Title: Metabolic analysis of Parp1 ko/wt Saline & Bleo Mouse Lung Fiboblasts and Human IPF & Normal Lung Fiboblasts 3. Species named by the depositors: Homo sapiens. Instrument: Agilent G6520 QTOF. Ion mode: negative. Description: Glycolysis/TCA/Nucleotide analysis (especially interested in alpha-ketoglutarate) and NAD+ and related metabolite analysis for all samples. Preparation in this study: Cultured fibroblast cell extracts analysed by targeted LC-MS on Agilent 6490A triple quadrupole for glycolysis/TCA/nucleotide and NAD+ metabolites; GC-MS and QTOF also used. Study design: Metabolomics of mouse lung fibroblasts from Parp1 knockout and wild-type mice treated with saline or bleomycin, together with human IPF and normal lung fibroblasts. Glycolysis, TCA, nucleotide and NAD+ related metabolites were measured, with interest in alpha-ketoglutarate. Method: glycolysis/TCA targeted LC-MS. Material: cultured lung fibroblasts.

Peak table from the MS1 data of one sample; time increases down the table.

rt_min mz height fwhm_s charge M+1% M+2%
14.44 234.921 1.1e3 23 - - -
14.44 310.899 7.2e2 4 - - -
14.44 136.934 5.3e2 18 - - -
14.45 292.890 7.7e2 63 - - -
14.45 223.022 5.5e2 12 - - -
14.47 364.890 7.8e2 7 - - -
14.47 160.840 5.0e2 5 - - -
14.49 287.912 6.2e2 23 - - -
14.49 289.905 5.6e2 14 - - -
14.50 325.016 1.2e3 27 - - -
14.52 197.809 5.5e2 11 - - -
14.52 201.023 5.3e2 8 - - -
14.55 939.999 4.8e2 7 - - -
14.59 119.136 1.1e3 11 - - -
14.59 339.028 8.0e2 5 - - -
14.59 129.090 6.8e2 47 - - -
14.59 245.042 5.1e2 18 - - -
14.59 884.005 4.8e2 18 - - -
14.60 327.016 5.0e2 9 - - -
14.62 174.954 6.3e2 11 - - -
14.62 470.252 5.2e2 8 - - -
14.64 134.971 5.6e2 39 - - -
14.65 227.201 9.4e2 27 - - -
14.67 856.979 8.4e2 221 - - -
14.67 171.099 8.2e2 11 - - -
14.67 174.988 6.0e2 9 - - -
14.69 782.014 8.0e2 32 - - -
14.69 644.032 6.1e2 18 - - -
14.70 621.990 1.1e3 21 - - -
14.70 487.282 7.8e2 16 - - -
14.70 837.975 4.8e2 10 - - -
14.72 677.950 7.3e2 24 - - -
14.72 679.951 4.8e2 23 - - -
14.75 932.622 6.1e2 6 - - -
14.77 779.019 7.1e2 20 - - -
14.77 328.043 7.0e2 23 - - -
14.77 736.028 6.6e2 17 - - -
14.79 408.007 8.8e2 12 - - -
14.80 121.030 8.8e2 10 - - -
14.80 210.997 5.8e2 21 - - -
14.80 345.088 5.4e2 6 - - -
14.80 704.081 5.1e2 20 - - -
14.80 426.015 4.7e2 6 - - -
14.82 1004.643 6.6e2 9 - - -
14.82 541.262 6.0e2 14 - - -
14.82 199.168 4.6e2 16 - - -
14.84 685.082 1.2e3 21 - - -
14.84 932.634 1.1e3 7 2 64 -
14.84 176.045 9.0e2 25 - - -
14.84 1063.022 8.2e2 158 - - -
14.85 579.026 8.5e2 19 - - -
14.87 174.986 7.4e2 9 - - -
14.87 130.087 5.9e2 69 - - -
14.88 152.935 7.0e2 20 - - -
14.88 408.010 6.5e2 12 - - -
14.88 345.092 6.3e2 10 - - -
14.88 142.016 5.7e2 9 - - -
14.90 284.267 1.0e3 76 - - -
14.90 837.973 4.9e2 10 - - -
14.90 989.021 4.6e2 7 - - -
14.92 241.217 8.8e2 95 - - -
14.92 281.248 6.9e2 55 - - -
14.92 194.907 5.1e2 16 - - -
14.93 909.062 4.6e2 19 - - -
14.95 116.966 1.1e3 36 - - -
14.95 305.018 6.1e2 7 - - -
14.95 209.930 5.2e2 12 - - -
14.95 1032.015 4.9e2 82 - - -
14.97 176.042 7.9e2 16 - - -
14.98 261.058 1.2e3 67 - - -
14.98 996.278 7.5e2 9 - - -
15.00 978.977 8.0e2 48 - - -
15.02 1080.009 7.8e2 162 - - -
15.02 728.997 5.2e2 72 - - -
15.03 233.921 6.9e2 8 - - -
15.05 192.956 5.1e2 10 - - -
15.05 187.097 4.8e2 13 - - -
15.08 235.177 5.2e2 16 - - -
15.08 129.093 4.7e2 9 - - -
15.10 142.020 5.4e2 17 - - -
15.12 129.090 6.9e2 28 - - -
15.12 310.901 6.1e2 7 - - -
15.12 433.292 4.7e2 13 - - -
15.13 274.050 8.5e2 64 - - -
15.13 174.954 8.1e2 26 - - -
15.17 287.910 5.8e2 8 - - -
15.18 250.977 6.3e2 52 - - -
15.18 197.806 5.7e2 12 - - -
15.22 171.101 9.2e2 76 - - -
15.22 327.015 5.4e2 33 - - -
15.25 978.970 7.6e2 8 - - -
15.25 136.890 4.9e2 30 - - -
15.28 176.044 6.7e2 36 - - -
15.28 223.020 5.4e2 23 - - -
15.30 261.059 9.6e2 14 - - -
15.30 882.020 7.2e2 68 - - -
15.30 285.097 7.0e2 9 - - -
15.30 197.804 5.1e2 6 - - -
15.32 978.982 6.2e2 20 - - -
15.32 174.990 5.9e2 18 - - -
